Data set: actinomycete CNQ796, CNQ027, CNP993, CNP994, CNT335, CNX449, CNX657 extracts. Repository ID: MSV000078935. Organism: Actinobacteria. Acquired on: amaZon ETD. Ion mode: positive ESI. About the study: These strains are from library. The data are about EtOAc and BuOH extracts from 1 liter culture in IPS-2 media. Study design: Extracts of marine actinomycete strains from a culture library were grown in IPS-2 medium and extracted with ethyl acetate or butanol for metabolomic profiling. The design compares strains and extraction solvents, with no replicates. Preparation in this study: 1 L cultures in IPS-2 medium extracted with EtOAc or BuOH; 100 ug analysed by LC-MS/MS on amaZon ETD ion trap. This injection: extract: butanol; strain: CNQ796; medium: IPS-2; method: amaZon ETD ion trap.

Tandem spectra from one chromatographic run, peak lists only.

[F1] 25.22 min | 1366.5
moz = [1357.5, 1352.6, 1352.0, 1347.4, 1328.0, 1320.3, 1308.4, 1284.5, 1262.9, 1244.3, 1186.8, 1185.3, 1135.4, 808.6]
ab = [33, 68, 32, 100, 10, 10, 7, 8, 10, 8, 6, 6, 9, 7]

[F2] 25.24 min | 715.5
moz = [713.4, 707.4, 706.9, 683.4, 680.4, 674.5, 672.4, 671.5, 669.6, 659.8, 654.8, 573.6, 437.2, 233.3]
ab = [100, 31, 66, 35, 38, 94, 53, 37, 47, 31, 40, 40, 42, 50]

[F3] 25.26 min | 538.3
moz = [530.6, 529.6, 528.9, 526.0, 521.8, 520.8, 519.5, 517.7, 496.5, 400.8, 371.2, 369.2, 309.3, 264.4]
ab = [37, 45, 30, 100, 46, 50, 74, 56, 31, 45, 32, 30, 39, 34]

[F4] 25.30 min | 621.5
moz = [621.4, 605.3, 604.6, 602.4, 586.6, 565.3, 438.2, 437.3, 424.3, 423.3, 420.3, 419.2, 409.3, 225.1]
ab = [54, 24, 37, 19, 19, 22, 22, 100, 22, 85, 33, 87, 42, 19]

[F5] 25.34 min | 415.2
moz = [406.7, 398.2, 397.5, 397.3, 396.4, 395.7, 395.4, 381.2, 379.3, 303.2, 301.2, 295.2, 119.8, 119.5]
ab = [13, 26, 17, 69, 39, 12, 100, 12, 14, 14, 14, 22, 18, 33]

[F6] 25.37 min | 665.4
moz = [647.4, 646.5, 645.3, 629.3, 608.5, 607.4, 555.2, 552.3, 551.4, 495.2, 475.3, 437.3, 340.4, 339.3]
ab = [76, 19, 25, 19, 38, 100, 20, 41, 65, 23, 31, 23, 39, 89]

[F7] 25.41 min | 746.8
moz = [739.2, 738.4, 737.8, 730.6, 728.6, 727.3, 688.4, 678.5, 677.5, 675.5, 554.8, 548.3, 547.7, 493.4]
ab = [35, 38, 30, 32, 33, 31, 30, 29, 100, 36, 32, 56, 34, 33]

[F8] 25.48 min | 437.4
moz = [422.2, 421.5, 421.4, 420.5, 419.3, 418.0, 413.4, 405.3, 383.4, 358.3, 357.4, 304.2, 303.2, 299.3]
ab = [17, 13, 91, 12, 30, 11, 10, 15, 28, 13, 47, 28, 100, 19]

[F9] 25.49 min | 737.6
moz = [737.6, 735.5, 729.4, 725.1, 719.6, 717.6, 700.7, 679.5, 583.3, 570.2, 555.3, 548.3, 546.4, 524.9]
ab = [100, 22, 25, 19, 16, 20, 12, 18, 14, 19, 16, 20, 18, 15]

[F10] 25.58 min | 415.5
moz = [399.3, 398.3, 397.5, 397.2, 396.3, 373.8, 359.8, 344.9, 315.2, 295.2, 281.2, 277.2, 227.2, 119.6]
ab = [24, 30, 22, 100, 47, 17, 18, 22, 24, 48, 21, 44, 21, 25]

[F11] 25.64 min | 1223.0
moz = [1223.2, 1222.9, 1041.2, 1040.4, 1040.1, 878.1, 716.1]
ab = [35, 100, 3, 3, 34, 10, 2]

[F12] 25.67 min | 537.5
moz = [526.4, 525.5, 521.1, 519.5, 518.7, 518.1, 504.1, 502.8, 490.2, 483.5, 452.5, 287.1, 285.4, 272.3]
ab = [82, 100, 54, 83, 75, 62, 47, 69, 49, 43, 49, 45, 53, 45]

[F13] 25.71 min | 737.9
moz = [737.6, 735.5, 729.1, 726.8, 719.2, 717.6, 696.4, 688.5, 679.6, 677.8, 654.5, 547.8, 545.3, 407.0]
ab = [100, 16, 9, 12, 14, 13, 11, 14, 10, 11, 9, 13, 9, 14]

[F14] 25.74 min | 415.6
moz = [407.5, 406.5, 398.6, 398.2, 397.3, 396.4, 395.8, 386.3, 373.3, 313.3, 303.2, 295.1, 277.2, 119.5]
ab = [29, 24, 32, 50, 99, 67, 20, 31, 19, 19, 30, 100, 49, 87]

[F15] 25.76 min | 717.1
moz = [700.4, 698.1, 697.4, 695.9, 684.6, 672.5, 659.4, 627.2, 626.1, 624.1, 608.3, 605.8, 585.4, 437.2]
ab = [100, 35, 59, 37, 31, 34, 40, 43, 74, 37, 50, 37, 35, 59]

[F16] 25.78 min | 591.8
moz = [582.1, 578.6, 574.7, 573.5, 572.6, 572.2, 549.4, 509.3, 506.5, 480.6, 409.2, 355.0, 327.4, 325.2]
ab = [38, 54, 49, 46, 40, 39, 39, 57, 40, 41, 100, 42, 42, 43]

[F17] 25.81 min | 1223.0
moz = [1223.2, 1222.9, 1041.1, 1040.1, 878.1, 716.0]
ab = [32, 100, 2, 41, 10, 2]

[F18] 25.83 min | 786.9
moz = [776.1, 775.4, 770.5, 766.6, 749.3, 748.5, 746.2, 730.1, 706.8, 681.5, 665.0, 622.3, 599.6, 505.4]
ab = [39, 77, 35, 54, 42, 46, 35, 100, 51, 41, 43, 43, 76, 40]

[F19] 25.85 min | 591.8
moz = [585.3, 582.9, 576.3, 575.4, 573.4, 572.4, 571.8, 562.3, 555.2, 554.8, 547.3, 544.6, 440.6, 355.1]
ab = [35, 43, 26, 28, 82, 100, 33, 29, 38, 63, 31, 31, 26, 25]

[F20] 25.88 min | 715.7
moz = [713.5, 699.4, 698.2, 697.7, 696.4, 694.9, 679.4, 670.5, 657.4, 629.3, 624.2, 602.6, 573.5, 437.2]
ab = [100, 25, 53, 44, 21, 24, 33, 34, 21, 26, 34, 22, 22, 20]

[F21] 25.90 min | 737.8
moz = [737.6, 735.6, 715.6, 709.5, 704.9, 679.6, 675.6, 674.0, 666.9, 607.4, 572.9, 555.3, 545.3, 468.4]
ab = [100, 17, 16, 9, 18, 12, 12, 9, 10, 9, 11, 13, 13, 10]

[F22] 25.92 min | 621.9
moz = [612.8, 605.5, 603.3, 600.9, 540.0, 511.2, 437.2, 424.3, 423.2, 420.2, 419.3, 409.2, 351.3, 225.3]
ab = [12, 20, 21, 15, 12, 13, 26, 17, 100, 13, 77, 26, 14, 17]

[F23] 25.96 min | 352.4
moz = [346.6, 341.8, 335.7, 335.4, 334.3, 333.3, 330.7, 330.4, 329.7, 329.4, 308.0, 294.3, 245.3, 145.4]
ab = [3, 4, 4, 8, 6, 7, 5, 20, 12, 100, 4, 3, 3, 4]

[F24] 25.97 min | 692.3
moz = [679.1, 675.6, 674.5, 672.3, 659.4, 645.3, 552.5, 551.8, 551.5, 550.6, 549.6, 538.5, 537.5, 520.6]
ab = [7, 11, 8, 9, 9, 10, 40, 17, 100, 12, 25, 7, 15, 7]

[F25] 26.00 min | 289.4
moz = [272.8, 271.4, 265.6, 253.7, 248.0, 241.9, 234.5, 234.2, 233.5, 233.2, 224.1, 217.4, 177.2, 165.1]
ab = [2, 2, 1, 3, 2, 2, 2, 6, 13, 100, 2, 1, 13, 1]

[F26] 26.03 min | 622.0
moz = [604.5, 584.9, 580.3, 577.5, 560.0, 441.1, 437.3, 424.3, 423.3, 420.1, 419.3, 409.2, 405.2, 225.2]
ab = [20, 15, 13, 15, 12, 11, 38, 14, 89, 22, 100, 46, 33, 21]

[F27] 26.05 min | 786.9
moz = [786.6, 772.5, 761.0, 755.5, 751.8, 749.3, 745.9, 740.9, 719.3, 714.8, 697.7, 687.6, 600.5, 599.5]
ab = [42, 54, 52, 36, 83, 65, 51, 40, 76, 41, 45, 49, 33, 100]

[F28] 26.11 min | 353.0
moz = [336.4, 335.6, 335.3, 334.3, 333.3, 331.8, 331.4, 330.7, 330.3, 329.6, 329.3, 326.1, 309.5, 231.4]
ab = [2, 3, 8, 7, 2, 3, 5, 5, 20, 14, 100, 3, 3, 3]

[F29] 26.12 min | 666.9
moz = [658.1, 657.5, 650.5, 648.6, 648.4, 647.6, 647.3, 629.4, 609.4, 555.2, 475.3, 429.0, 340.3, 339.4]
ab = [12, 13, 7, 8, 17, 11, 100, 14, 8, 11, 9, 10, 10, 42]

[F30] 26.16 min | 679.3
moz = [679.5, 669.4, 661.5, 660.6, 659.6, 641.5, 586.0, 545.4, 539.5, 538.6, 537.8, 537.5, 523.5, 506.5]
ab = [16, 9, 10, 20, 13, 9, 12, 10, 14, 55, 20, 100, 18, 10]
